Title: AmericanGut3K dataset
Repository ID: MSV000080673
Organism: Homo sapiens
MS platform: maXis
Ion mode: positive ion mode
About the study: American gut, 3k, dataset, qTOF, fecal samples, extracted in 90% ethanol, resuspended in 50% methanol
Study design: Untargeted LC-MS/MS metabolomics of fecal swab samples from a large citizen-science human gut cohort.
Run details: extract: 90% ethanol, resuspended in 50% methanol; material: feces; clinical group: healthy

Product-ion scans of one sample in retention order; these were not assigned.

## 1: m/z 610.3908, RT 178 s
[610.3902,6.4]; [608.3852,100.0]; [592.3608,12.1]; [591.3581,45.3]; [221.1364,3.1]; [177.1105,11.6]; [133.0845,28.4]; [89.0586,28.3]

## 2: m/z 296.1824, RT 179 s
[199.1261,6.9]; [177.1116,40.3]; [168.1052,3.9]; [155.0974,18.4]; [146.0937,12.7]; [142.0901,3.5]; [134.0891,3.4]; [133.0842,87.2]; [124.0795,16.5]; [111.0716,6.4]; [102.0666,28.3]; [89.0587,100.0]; [87.0428,4.5]; [80.0535,23.1]

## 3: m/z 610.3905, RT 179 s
[610.3897,6.2]; [608.3856,100.0]; [592.3621,12.3]; [591.3589,46.6]; [177.1109,11.4]; [133.0847,31.5]; [89.0588,28.1]; [87.0434,3.1]

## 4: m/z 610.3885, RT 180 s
[610.3885,6.3]; [608.3850,100.0]; [592.3600,11.4]; [591.3585,42.8]; [221.1363,3.1]; [177.1105,11.8]; [133.0846,30.3]; [89.0587,29.2]; [87.0429,3.0]

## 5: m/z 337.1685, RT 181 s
[337.1689,100.0]; [321.1183,3.1]; [315.6584,3.0]; [315.1538,10.9]; [277.0936,6.6]; [262.1199,3.4]; [251.0786,5.6]; [240.1085,3.3]; [233.0667,7.3]; [218.0979,3.6]; [210.1140,3.1]; [207.0522,5.6]; [196.0846,3.4]; [189.0423,4.6]; [188.1022,5.7]; [177.1097,3.9]; [174.0707,2.9]; [166.0884,6.1]; [145.0168,2.8]; [144.0765,3.2]; [133.0841,5.3]; [89.0589,8.3]

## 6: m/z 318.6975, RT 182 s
[221.1366,6.5]; [199.1243,4.6]; [177.1111,33.1]; [168.1054,4.3]; [155.0981,23.0]; [146.0922,9.3]; [134.0875,4.2]; [133.0849,85.3]; [124.0796,25.2]; [111.0720,5.0]; [102.0663,25.7]; [90.0626,6.1]; [89.0585,100.0]; [87.0425,4.9]; [80.0538,15.4]

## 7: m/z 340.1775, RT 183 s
[340.1779,100.0]; [338.6710,1.2]; [338.1700,4.3]; [337.6719,0.8]; [329.6888,1.0]; [316.1546,0.6]; [295.0421,0.6]; [261.1305,0.5]; [237.0551,0.6]; [227.0323,0.5]; [210.1162,0.7]; [193.0628,0.5]; [182.0798,0.8]; [177.1146,1.2]; [166.0925,0.6]; [163.0270,0.6]; [144.0773,2.0]; [144.0292,0.5]; [133.0849,3.4]; [120.0484,0.9]; [89.0572,3.8]; [87.0424,1.0]

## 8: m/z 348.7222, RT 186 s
[347.1724,5.3]; [340.7105,6.3]; [340.2083,13.1]; [283.1721,3.6]; [265.1678,4.3]; [243.1536,5.1]; [221.1357,15.5]; [199.1234,10.1]; [188.1025,12.1]; [177.1111,51.6]; [166.0895,9.2]; [155.0984,16.7]; [144.0775,13.8]; [134.0884,4.7]; [133.0844,76.3]; [124.0798,13.2]; [111.0713,3.6]; [102.0671,11.2]; [90.0617,4.1]; [89.0587,100.0]; [87.0435,3.9]; [80.0533,9.4]

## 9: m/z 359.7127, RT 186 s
[351.7017,12.5]; [351.2002,28.4]; [340.7094,8.0]; [337.6678,6.4]; [337.1664,11.5]; [315.1571,6.4]; [277.0947,9.6]; [262.1251,6.6]; [251.0782,10.2]; [233.0692,10.2]; [232.1283,13.1]; [221.1357,7.1]; [210.1141,18.6]; [207.0520,6.4]; [189.0423,7.4]; [188.1018,41.2]; [177.1104,19.4]; [166.0884,46.5]; [145.0154,6.3]; [144.0763,40.3]; [133.0847,58.2]; [89.0580,100.0]

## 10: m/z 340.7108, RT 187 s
[339.1140,3.5]; [265.1617,3.2]; [221.1368,6.6]; [199.1245,8.4]; [178.1139,3.3]; [177.1104,43.1]; [168.1059,3.7]; [155.0976,23.3]; [146.0919,10.4]; [134.0873,7.7]; [133.0844,86.4]; [124.0796,17.3]; [111.0728,5.3]; [102.0662,27.8]; [90.0627,4.2]; [89.0585,100.0]; [87.0426,4.9]; [80.0536,24.3]

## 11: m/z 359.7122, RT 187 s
[351.7010,5.4]; [351.1986,36.0]; [337.6799,5.1]; [337.1648,9.6]; [277.0939,12.6]; [262.1245,10.7]; [254.1406,10.9]; [240.1109,8.3]; [233.0696,20.7]; [232.1290,25.9]; [221.1373,10.1]; [218.0959,7.6]; [210.1139,36.3]; [207.0536,7.0]; [189.0444,10.6]; [188.1024,41.1]; [177.1105,25.6]; [166.0887,65.3]; [145.0154,8.0]; [144.0767,45.0]; [133.0843,52.2]; [89.0587,100.0]

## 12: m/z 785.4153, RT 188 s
[785.4155,100.0]; [783.4683,1.7]; [782.4604,3.3]; [782.3910,0.6]; [781.4669,5.9]; [765.4343,0.5]; [764.4275,1.3]; [723.4500,0.8]; [411.1424,0.7]; [365.1962,0.5]; [173.0787,0.8]; [133.0822,1.9]; [89.0587,1.4]; [87.0420,1.0]

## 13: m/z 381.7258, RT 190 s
[373.7141,9.4]; [373.2128,43.7]; [362.7190,8.6]; [362.2205,8.4]; [359.1841,9.1]; [277.0948,5.1]; [265.1589,5.2]; [254.1427,13.1]; [232.1293,18.8]; [221.1364,11.7]; [210.1158,25.5]; [207.0500,5.7]; [188.1015,34.5]; [177.1102,27.0]; [166.0882,43.8]; [155.1009,5.0]; [144.0760,30.8]; [134.0881,5.1]; [133.0843,73.4]; [102.0684,4.7]; [89.0589,100.0]; [80.0541,4.6]

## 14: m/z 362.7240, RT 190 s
[221.1363,9.4]; [199.1232,9.3]; [177.1115,45.3]; [168.1062,5.7]; [155.0980,32.5]; [146.0915,11.5]; [134.0872,5.1]; [133.0846,94.9]; [124.0793,26.1]; [111.0715,6.2]; [102.0664,22.0]; [90.0620,4.2]; [89.0583,100.0]; [87.0421,5.7]; [80.0532,18.2]

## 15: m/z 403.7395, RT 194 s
[395.7299,9.8]; [395.2284,46.5]; [385.2411,5.6]; [384.7372,10.5]; [384.2346,15.3]; [381.1964,7.0]; [276.1537,5.1]; [254.1417,12.7]; [232.1298,14.2]; [221.1366,19.7]; [219.1224,5.9]; [210.1145,19.9]; [199.1230,9.0]; [188.1019,24.5]; [177.1106,32.7]; [166.0885,25.7]; [144.0754,24.3]; [133.0847,68.5]; [124.0785,4.3]; [89.0586,100.0]; [87.0420,4.4]; [80.0531,4.2]

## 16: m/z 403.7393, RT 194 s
[395.7266,15.1]; [395.2259,39.3]; [384.7385,9.7]; [384.2340,12.3]; [276.1498,11.6]; [254.1447,11.4]; [243.1488,9.0]; [232.1319,17.1]; [221.1369,9.4]; [210.1151,21.9]; [199.1257,10.0]; [188.1010,39.8]; [177.1104,28.8]; [166.0892,31.6]; [155.0983,13.3]; [144.0757,18.0]; [133.0849,93.0]; [124.0807,11.1]; [102.0655,13.2]; [90.0619,9.7]; [89.0591,100.0]; [80.0534,9.0]

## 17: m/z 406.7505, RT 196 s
[243.1491,4.1]; [221.1359,14.0]; [199.1250,10.6]; [178.1138,3.9]; [177.1114,45.1]; [168.1048,3.6]; [155.0983,30.9]; [146.0939,6.8]; [134.0889,3.2]; [133.0849,79.6]; [131.0686,3.9]; [124.0804,18.5]; [111.0719,5.2]; [102.0667,22.8]; [90.0617,5.8]; [89.0585,100.0]; [87.0419,8.8]; [80.0536,17.1]

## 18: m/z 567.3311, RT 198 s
[565.2979,20.8]; [564.7869,26.6]; [564.2916,21.5]; [556.8116,22.9]; [556.3089,30.7]; [547.3303,7.9]; [411.2223,7.3]; [393.2107,10.8]; [382.2190,7.2]; [331.1663,8.6]; [294.1705,9.1]; [287.1474,22.5]; [283.1739,16.2]; [272.1516,10.0]; [243.1222,9.1]; [239.1463,14.5]; [199.0966,14.4]; [195.1207,11.1]; [177.1109,18.5]; [155.0710,11.9]; [133.0846,81.8]; [89.0585,100.0]

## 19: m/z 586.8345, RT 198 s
[579.3261,14.7]; [578.8242,61.4]; [578.3207,100.0]; [576.3475,15.1]; [575.8414,20.3]; [567.8348,14.1]; [567.3287,26.9]; [481.2574,9.9]; [437.2297,13.2]; [415.7236,7.7]; [393.2067,9.4]; [349.1861,9.3]; [305.1575,17.1]; [287.1389,9.7]; [261.1278,8.5]; [217.1009,12.1]; [189.0428,8.5]; [177.1124,26.9]; [155.0685,9.5]; [134.0886,12.5]; [133.0835,61.1]; [89.0584,80.9]

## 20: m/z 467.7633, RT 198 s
[465.2728,14.2]; [459.7525,30.0]; [459.2501,56.2]; [456.7689,20.6]; [449.2561,14.0]; [448.2600,38.1]; [349.1833,17.2]; [331.1618,13.0]; [319.1358,16.0]; [318.1675,31.9]; [303.1486,14.5]; [285.1630,25.3]; [274.1391,12.0]; [263.1492,23.3]; [252.1229,13.0]; [177.1094,31.4]; [166.0879,12.0]; [134.0851,12.5]; [133.0858,77.1]; [111.0445,22.4]; [89.0585,100.0]; [87.0406,18.9]

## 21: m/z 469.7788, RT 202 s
[462.2704,8.6]; [461.7758,23.8]; [461.2651,65.3]; [458.7881,21.2]; [450.2729,21.5]; [397.2405,8.8]; [309.1892,8.3]; [287.1819,8.6]; [276.1570,11.1]; [254.1417,17.4]; [232.1299,35.4]; [221.1390,16.3]; [210.1125,18.6]; [199.1230,9.2]; [188.1025,26.5]; [177.1110,44.5]; [166.0886,27.7]; [155.1027,9.5]; [144.0759,41.6]; [134.0876,12.2]; [133.0839,100.0]; [89.0589,91.9]

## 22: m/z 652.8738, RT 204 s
[652.8669,74.7]; [650.3923,10.9]; [645.3598,17.5]; [644.8625,54.9]; [644.3605,100.0]; [642.3842,12.0]; [641.8809,26.2]; [633.8834,9.9]; [633.3705,19.2]; [525.2880,9.1]; [482.2672,8.2]; [481.2598,12.8]; [437.2291,15.7]; [393.2084,16.0]; [375.2000,8.0]; [349.1843,15.8]; [305.1568,13.6]; [239.1521,10.7]; [177.1118,31.1]; [155.0711,7.8]; [133.0848,62.1]; [89.0587,49.2]

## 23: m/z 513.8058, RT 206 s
[513.7986,39.4]; [511.3376,7.8]; [506.2955,17.0]; [505.7967,22.5]; [505.2909,51.4]; [503.3131,17.9]; [502.8201,23.8]; [494.8105,13.6]; [494.3037,26.3]; [396.3248,15.1]; [298.1659,15.2]; [254.1414,22.5]; [232.1310,27.7]; [221.1364,26.1]; [210.1130,18.0]; [189.0459,7.6]; [188.1013,22.8]; [177.1113,62.4]; [166.0893,19.9]; [144.0738,10.9]; [133.0842,100.0]; [89.0590,80.9]

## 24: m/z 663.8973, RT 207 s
[663.8958,35.5]; [661.3350,7.8]; [655.8875,17.8]; [655.3839,30.1]; [569.3175,10.6]; [525.2867,13.6]; [481.2644,15.6]; [437.2345,15.1]; [393.2021,8.6]; [371.2297,13.4]; [360.2193,7.7]; [349.1858,9.5]; [343.1618,48.6]; [287.1502,17.3]; [261.1294,11.8]; [243.1190,8.7]; [239.1484,8.8]; [221.1399,14.1]; [177.1120,32.1]; [137.0574,15.8]; [133.0846,100.0]; [89.0579,82.3]

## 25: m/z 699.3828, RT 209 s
[699.3807,100.0]; [697.3999,30.7]; [696.8966,29.8]; [696.3678,20.1]; [689.3933,12.5]; [688.8904,32.0]; [688.3895,29.8]; [525.2863,5.1]; [481.2603,9.4]; [437.2329,8.2]; [393.2116,6.4]; [375.1952,3.9]; [349.1835,4.7]; [322.1787,4.0]; [321.1805,10.9]; [305.1576,6.0]; [287.1471,4.0]; [221.1346,4.8]; [177.1108,9.0]; [134.0862,6.4]; [133.0847,25.4]; [89.0584,21.6]

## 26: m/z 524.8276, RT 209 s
[524.8261,9.3]; [523.2803,22.3]; [516.3198,11.5]; [321.1795,24.6]; [265.1607,13.8]; [254.1448,7.7]; [243.1513,21.7]; [221.1366,28.7]; [219.1222,8.5]; [210.1124,10.9]; [199.1227,22.1]; [188.0995,16.0]; [177.1104,40.4]; [166.0920,10.3]; [155.0947,11.6]; [144.0755,12.6]; [134.0900,8.3]; [133.0860,100.0]; [124.0802,7.6]; [117.0882,6.6]; [89.0588,73.3]; [87.0457,13.0]

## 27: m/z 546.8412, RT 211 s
[546.8439,12.9]; [545.2893,30.4]; [343.1635,7.4]; [309.1888,13.2]; [265.1674,11.3]; [254.1407,9.4]; [239.1505,7.4]; [232.1304,8.2]; [221.1364,34.0]; [210.1165,8.8]; [199.1257,10.3]; [196.0937,6.9]; [188.1022,22.7]; [177.1119,55.1]; [166.0848,7.4]; [155.0988,16.9]; [146.0934,13.3]; [144.0771,19.6]; [133.0845,100.0]; [102.0652,10.6]; [89.0585,93.2]; [80.0539,7.6]

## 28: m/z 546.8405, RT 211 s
[545.2836,20.9]; [377.1320,8.6]; [309.1832,10.2]; [276.1566,10.7]; [265.1642,19.4]; [243.1476,23.7]; [232.1239,16.2]; [221.1380,33.2]; [210.1141,15.9]; [199.1225,22.9]; [188.1000,12.7]; [177.1116,52.2]; [175.0886,8.0]; [166.0896,23.1]; [155.0893,7.9]; [146.0927,7.3]; [144.0758,25.3]; [133.0843,100.0]; [117.0884,9.9]; [90.0617,8.2]; [89.0587,91.8]; [87.0417,7.0]

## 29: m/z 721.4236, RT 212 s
[719.9235,32.0]; [719.4150,48.0]; [718.9127,97.9]; [718.3790,24.8]; [711.4104,22.8]; [710.9000,35.3]; [710.4011,47.8]; [569.3187,12.5]; [525.2948,11.3]; [481.2653,11.6]; [415.2512,15.1]; [393.2081,15.0]; [375.1989,15.8]; [371.2263,11.6]; [287.1447,13.6]; [283.1788,13.8]; [265.1642,17.7]; [221.1366,22.8]; [177.1103,48.3]; [133.0845,100.0]; [89.0584,83.5]; [87.0447,16.3]

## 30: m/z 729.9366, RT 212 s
[729.9315,81.6]; [722.4279,19.3]; [721.4178,50.2]; [707.3663,16.3]; [536.8010,15.3]; [525.2821,20.1]; [481.2654,29.9]; [437.2349,26.1]; [415.1963,14.8]; [393.2137,21.4]; [349.1850,14.6]; [309.1856,24.9]; [305.1573,20.3]; [283.1845,14.1]; [265.1522,15.8]; [261.1284,23.1]; [221.1358,19.8]; [178.1149,15.3]; [177.1120,37.7]; [133.0847,100.0]; [89.0585,68.6]; [87.0406,14.6]

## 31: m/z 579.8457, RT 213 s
[579.8470,100.0]; [578.3350,18.4]; [577.8710,21.1]; [577.3647,21.6]; [577.3030,14.5]; [571.8416,12.6]; [571.3311,77.2]; [569.3556,23.3]; [568.8400,31.9]; [298.1676,11.3]; [295.6837,12.0]; [276.1522,18.9]; [265.1628,12.1]; [232.1291,19.6]; [221.1405,11.6]; [193.0452,27.6]; [188.1014,23.8]; [177.1149,27.2]; [166.0881,11.1]; [134.0872,14.6]; [133.0844,72.6]; [89.0587,89.0]

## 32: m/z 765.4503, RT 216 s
[763.4406,14.0]; [762.9401,62.2]; [754.4284,23.4]; [743.4426,18.9]; [624.3643,16.0]; [551.2896,14.3]; [461.2477,15.3]; [331.1727,21.2]; [327.2059,19.2]; [309.1873,23.8]; [283.1718,22.2]; [221.1304,23.4]; [177.1122,20.8]; [155.0688,28.0]; [137.0587,18.2]; [134.0931,19.2]; [133.0848,100.0]; [133.0625,17.9]; [131.0703,20.2]; [111.0455,18.9]; [89.0585,63.9]; [87.0418,35.2]

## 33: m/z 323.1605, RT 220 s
[323.1621,100.0]; [321.2179,4.6]; [321.1653,7.0]; [312.6865,4.2]; [308.1926,4.5]; [282.1961,3.7]; [281.0706,3.1]; [263.0895,5.1]; [234.1521,3.5]; [232.9821,4.5]; [229.1540,3.9]; [223.1113,4.5]; [181.0820,4.5]; [179.1414,4.1]; [173.0889,3.6]; [171.1337,4.2]; [165.0679,4.2]; [140.0461,3.6]; [139.1224,3.9]; [133.0813,6.0]; [126.0874,6.8]; [85.0661,3.2]

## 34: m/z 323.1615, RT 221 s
[323.1614,100.0]; [321.1659,4.8]; [295.1178,5.7]; [294.1458,6.6]; [289.0837,5.0]; [285.1771,4.6]; [279.1666,6.6]; [249.0398,5.2]; [242.1338,5.3]; [231.2140,5.7]; [207.0541,5.3]; [200.1325,8.3]; [194.0862,4.3]; [192.0638,4.4]; [185.1860,7.5]; [184.8563,5.3]; [179.1137,4.6]; [178.0908,5.0]; [171.1330,6.2]; [161.0980,5.3]; [105.1415,8.5]; [97.1050,5.7]

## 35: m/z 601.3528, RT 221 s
[302.1803,19.4]; [301.1791,100.0]; [284.1765,4.2]; [283.1689,38.9]; [265.1592,11.3]; [239.1433,4.9]; [175.1118,3.1]; [173.0951,6.0]; [147.0778,8.9]; [135.0819,4.6]; [133.0808,3.8]; [121.0632,4.6]; [89.0569,6.8]

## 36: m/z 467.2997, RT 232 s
[467.3000,100.0]; [465.2409,30.2]; [449.2859,28.6]; [432.2866,26.7]; [431.2823,15.6]; [414.2651,12.7]; [413.2671,33.6]; [405.2642,15.3]; [395.2614,11.6]; [367.2701,11.6]; [351.2307,12.2]; [325.2132,14.0]; [311.2003,12.2]; [308.2091,15.3]; [303.1963,15.1]; [241.1567,16.9]; [225.1600,11.9]; [159.1161,32.0]; [157.0990,12.2]; [113.0943,11.4]; [111.0807,15.9]; [83.0824,13.5]

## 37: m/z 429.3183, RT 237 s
[429.3179,100.0]; [427.2988,28.9]; [427.2492,32.8]; [427.1919,14.1]; [412.3209,15.1]; [412.0547,12.7]; [410.3099,11.6]; [387.2762,11.6]; [384.2172,11.6]; [356.1641,12.3]; [276.9610,12.0]; [247.1015,11.6]; [238.1493,13.4]; [225.1476,13.0]; [214.1701,12.7]; [210.1078,11.6]; [171.0278,11.3]; [161.0972,20.1]; [159.1172,17.6]; [147.0888,16.9]; [128.0695,52.5]; [121.1021,12.0]

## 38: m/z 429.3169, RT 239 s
[429.3174,100.0]; [427.3092,25.5]; [427.2679,20.6]; [427.2175,14.2]; [377.2489,19.7]; [311.1998,11.9]; [303.1859,13.9]; [273.2195,12.3]; [271.2061,34.5]; [262.1483,17.7]; [243.1124,15.8]; [188.0819,12.3]; [184.1046,11.9]; [175.1131,16.8]; [159.1228,20.0]; [148.1122,12.9]; [133.0861,16.1]; [128.0716,25.8]; [123.1160,12.6]; [122.0942,13.5]; [89.0583,28.7]; [81.0689,12.9]

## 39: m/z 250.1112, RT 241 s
[250.1119,54.6]; [247.9812,4.5]; [221.0591,6.1]; [219.0936,5.6]; [218.9364,6.1]; [208.0858,8.5]; [207.1139,8.5]; [203.1025,5.0]; [194.0521,9.0]; [193.0365,6.4]; [191.0201,5.3]; [188.0907,5.0]; [184.9276,6.4]; [183.0524,7.7]; [182.0482,100.0]; [177.1097,5.0]; [168.1343,4.5]; [165.0220,6.1]; [151.0774,6.6]; [140.0170,6.1]; [135.0449,5.8]; [134.0455,7.7]

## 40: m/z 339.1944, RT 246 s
[339.1949,65.4]; [311.1989,31.2]; [294.1920,11.4]; [293.1883,30.3]; [267.1703,12.6]; [265.1570,33.3]; [253.1556,16.4]; [241.1209,11.9]; [225.1253,24.5]; [203.1406,18.5]; [177.1257,18.2]; [173.0939,28.3]; [171.0796,14.8]; [161.0948,19.6]; [159.1149,10.7]; [159.0784,14.0]; [147.0786,53.1]; [135.0791,34.1]; [133.0996,10.8]; [121.0635,100.0]; [119.0835,11.1]; [109.1004,17.8]

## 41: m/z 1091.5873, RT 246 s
[752.3562,4.8]; [751.3552,7.6]; [737.3905,3.2]; [736.3904,8.3]; [735.3873,20.9]; [557.7935,3.2]; [557.2856,3.4]; [381.1964,3.0]; [380.1907,20.8]; [379.1877,100.0]; [358.2082,4.4]; [357.2058,12.9]; [340.1971,3.9]; [339.1945,12.3]; [311.2013,3.3]

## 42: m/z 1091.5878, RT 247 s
[752.3604,3.5]; [751.3525,7.9]; [736.3959,10.7]; [735.3868,17.9]; [557.7922,5.1]; [557.2872,3.9]; [381.1953,4.2]; [380.1910,24.3]; [379.1873,100.0]; [358.2059,3.7]; [357.2047,12.2]; [340.1990,3.1]; [339.1944,12.2]

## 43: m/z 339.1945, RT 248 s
[339.1951,73.2]; [311.1975,36.3]; [293.1883,38.1]; [265.1583,34.9]; [253.1557,14.3]; [241.1218,9.3]; [225.1240,13.6]; [203.1414,15.4]; [189.1261,11.4]; [185.0966,9.9]; [177.1270,20.8]; [173.0947,23.4]; [171.0782,22.4]; [161.0943,18.0]; [159.1148,11.6]; [159.0786,16.9]; [147.0787,53.8]; [135.0795,37.3]; [133.0992,18.2]; [122.0668,9.0]; [121.0636,100.0]; [109.1000,20.3]

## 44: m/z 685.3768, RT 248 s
[359.2111,6.9]; [358.2075,23.4]; [357.2044,100.0]; [340.1976,17.8]; [339.1934,79.0]; [321.1831,3.3]; [312.2030,8.9]; [311.1959,24.9]; [293.1899,18.4]; [265.1551,11.4]; [253.1569,4.6]; [241.1216,6.3]; [225.1252,4.7]; [213.1297,3.3]; [203.1397,7.2]; [199.1089,4.1]; [177.1251,8.8]; [173.0943,7.2]; [171.0793,7.8]; [147.0793,7.6]; [135.0787,8.4]; [121.0639,12.4]

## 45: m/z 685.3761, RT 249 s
[358.2093,26.4]; [357.2056,100.0]; [340.1992,15.6]; [339.1953,67.9]; [312.2033,3.3]; [311.1986,17.1]; [293.1887,9.9]; [265.1573,9.1]; [253.1562,7.1]; [241.1219,3.1]; [225.1262,6.5]; [147.0789,10.3]; [135.0799,4.4]; [121.0634,7.3]

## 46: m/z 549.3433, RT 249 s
[549.3434,92.7]; [547.3541,6.3]; [547.3407,6.3]; [547.2758,4.0]; [547.1944,4.0]; [546.3510,7.3]; [431.1777,4.5]; [426.2704,6.0]; [425.2686,18.4]; [424.2597,17.4]; [379.1879,6.3]; [302.1864,5.1]; [301.1860,34.9]; [300.1807,100.0]; [299.1740,91.2]; [285.1600,6.0]; [271.1404,7.3]; [240.1587,4.2]; [239.1492,5.9]; [227.1521,12.3]; [225.1374,8.1]; [212.1290,4.7]

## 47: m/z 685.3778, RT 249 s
[358.2105,22.6]; [357.2053,100.0]; [341.2045,3.1]; [340.1949,14.2]; [339.1946,67.3]; [311.1998,22.5]; [293.1873,14.1]; [265.1562,8.7]; [253.1534,3.9]; [241.1232,3.1]; [225.1271,5.5]; [203.1389,5.4]; [189.1258,3.3]; [185.1294,4.3]; [177.1222,5.4]; [173.0971,3.6]; [171.0788,6.0]; [147.0785,7.3]; [135.0778,7.2]; [123.1145,3.2]

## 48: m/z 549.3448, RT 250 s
[549.3442,85.9]; [547.3504,8.2]; [427.2827,3.4]; [426.2748,11.0]; [425.2635,13.3]; [424.2534,12.2]; [302.1887,3.9]; [301.1866,10.3]; [300.1805,100.0]; [299.1744,55.2]; [271.1432,5.7]; [270.1302,4.2]; [241.1676,7.1]; [239.1560,3.0]; [238.1499,4.5]; [225.1354,8.3]; [197.1065,3.4]; [160.1135,3.3]

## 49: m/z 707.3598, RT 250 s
[705.4437,7.8]; [415.1440,6.8]; [379.1968,7.5]; [377.1867,7.3]; [373.1402,18.5]; [361.6652,6.8]; [357.2119,10.5]; [353.2322,10.8]; [353.1585,19.0]; [352.1659,27.0]; [351.1602,100.0]; [350.1555,6.8]; [349.1519,28.1]; [339.1943,16.2]; [334.1561,10.1]; [333.1458,21.3]; [322.1467,8.9]; [279.1371,6.9]; [263.1356,9.4]; [249.1278,6.9]; [185.1358,9.2]; [102.0484,7.1]

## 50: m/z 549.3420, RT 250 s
[549.3434,100.0]; [547.3648,20.4]; [547.3180,7.1]; [547.2287,4.1]; [546.3575,3.5]; [427.2056,2.6]; [426.2718,10.2]; [425.2592,8.8]; [424.2575,11.6]; [301.1856,18.3]; [300.1817,75.6]; [299.1723,59.0]; [286.1677,3.0]; [271.1469,3.4]; [241.1679,6.0]; [227.1523,9.4]; [226.1434,3.6]; [225.1381,10.1]; [211.1204,2.7]; [198.1114,4.3]; [165.0946,3.2]; [137.9070,2.9]

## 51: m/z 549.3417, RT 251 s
[549.3438,86.5]; [547.3516,12.1]; [542.8120,3.7]; [437.2234,3.8]; [427.2817,8.0]; [426.2768,21.9]; [425.2655,20.1]; [424.2561,12.1]; [424.1101,3.5]; [368.6887,3.4]; [302.1876,7.2]; [301.1880,29.5]; [300.1828,100.0]; [300.0939,3.5]; [299.1742,69.9]; [285.1576,7.3]; [271.1375,4.7]; [258.1533,3.4]; [226.1378,4.3]; [225.1362,9.3]; [212.1253,4.2]; [149.1362,3.9]

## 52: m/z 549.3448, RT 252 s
[549.3426,100.0]; [547.3604,37.2]; [547.2418,6.0]; [427.2744,12.7]; [426.2766,29.9]; [425.2661,12.1]; [424.2533,15.7]; [422.2639,6.3]; [302.1929,6.6]; [301.1904,51.0]; [300.1810,96.6]; [299.1728,45.7]; [286.1672,8.7]; [285.1614,7.5]; [271.1387,6.1]; [239.1493,8.1]; [227.1522,14.7]; [226.1445,5.6]; [225.1441,5.8]; [212.1269,11.3]; [211.1214,6.0]; [89.0595,6.9]

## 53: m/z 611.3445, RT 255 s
[611.3438,68.4]; [608.3697,5.2]; [593.3292,3.8]; [503.3246,4.5]; [303.1660,3.9]; [302.1502,4.6]; [301.1502,10.2]; [294.1890,13.2]; [293.1834,81.3]; [285.1288,4.5]; [278.1425,3.9]; [277.1486,8.4]; [275.1751,32.0]; [273.1685,3.8]; [234.1618,4.3]; [233.1651,5.3]; [231.1417,4.0]; [183.0908,4.0]; [169.1126,9.6]; [168.1005,100.0]; [150.0896,40.7]; [126.0878,6.2]

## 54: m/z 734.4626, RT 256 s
[433.1848,3.2]; [382.2065,3.6]; [381.2020,73.3]; [376.2445,5.8]; [361.2248,3.9]; [360.2255,26.0]; [359.2201,100.0]; [342.2120,7.6]; [341.2105,36.3]; [314.2162,5.2]; [313.2139,32.0]; [295.2052,11.4]; [267.1720,3.7]; [173.1292,4.1]; [145.1023,3.8]

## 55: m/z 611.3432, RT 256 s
[611.3436,88.5]; [609.3350,16.2]; [593.3219,9.7]; [590.3265,7.9]; [456.2051,8.1]; [366.3670,8.3]; [363.7310,7.9]; [360.2248,9.7]; [359.2099,10.5]; [323.0483,8.3]; [302.1590,14.6]; [301.1626,17.4]; [294.1937,11.5]; [293.1852,88.3]; [276.1727,17.6]; [275.1726,50.2]; [233.1665,10.5]; [169.1025,21.1]; [168.1003,100.0]; [151.0971,9.1]; [150.0916,59.7]; [126.0915,16.8]

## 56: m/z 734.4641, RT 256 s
[382.2048,6.6]; [381.2034,74.8]; [376.2498,3.4]; [360.2240,22.6]; [359.2208,100.0]; [342.2137,7.6]; [341.2112,38.9]; [314.2191,9.6]; [313.2146,22.3]; [295.2029,8.0]; [267.1747,5.2]

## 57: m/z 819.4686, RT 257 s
[462.2620,4.7]; [461.2537,22.3]; [425.2307,6.7]; [385.2052,3.0]; [362.2415,7.7]; [361.2352,24.3]; [360.2240,32.4]; [359.2209,100.0]; [355.2271,8.0]; [342.2120,3.6]; [341.2099,15.6]; [323.1964,4.5]; [313.2148,16.3]; [296.2052,3.4]; [295.2039,8.1]; [285.1796,3.2]; [273.1875,5.0]; [267.1744,4.5]; [199.1472,4.9]; [187.1142,3.2]; [183.1164,3.4]; [171.1149,3.2]

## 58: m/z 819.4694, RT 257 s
[462.2566,11.1]; [461.2548,22.5]; [443.2384,4.2]; [425.2328,6.7]; [385.1967,3.7]; [362.2409,10.7]; [361.2355,44.8]; [360.2231,29.7]; [359.2198,100.0]; [357.2038,3.2]; [355.2245,11.6]; [341.2101,14.4]; [339.1996,4.0]; [323.1936,3.3]; [314.2194,6.9]; [313.2166,18.4]; [303.1592,5.0]; [295.2055,6.9]; [273.1844,6.4]; [267.1691,5.2]; [171.1139,4.5]; [147.0790,4.5]

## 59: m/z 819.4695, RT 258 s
[463.2565,4.5]; [462.2584,9.3]; [461.2528,20.1]; [425.2403,5.2]; [385.1991,4.2]; [362.2406,9.9]; [361.2362,44.4]; [360.2239,25.1]; [359.2219,100.0]; [357.2043,6.1]; [356.2325,5.6]; [355.2288,12.1]; [349.1765,3.3]; [343.2174,3.2]; [341.2087,9.2]; [339.1996,5.7]; [313.2127,14.1]; [307.1750,3.2]; [297.2169,6.3]; [295.2038,4.9]; [173.0926,3.2]; [171.1146,4.5]

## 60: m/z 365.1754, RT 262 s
[365.1788,38.7]; [363.2587,12.0]; [363.1585,14.3]; [349.2019,14.3]; [348.1699,20.6]; [347.1675,100.0]; [345.2370,12.3]; [327.2363,13.5]; [287.1819,12.3]; [225.0571,14.6]; [207.1348,11.2]; [195.1285,12.6]; [187.1499,17.2]; [185.0260,41.8]; [173.1269,22.4]; [171.0076,22.1]; [166.0749,11.5]; [163.1123,12.6]; [161.1323,13.8]; [131.0820,16.6]; [119.0871,11.7]; [115.0712,10.6]
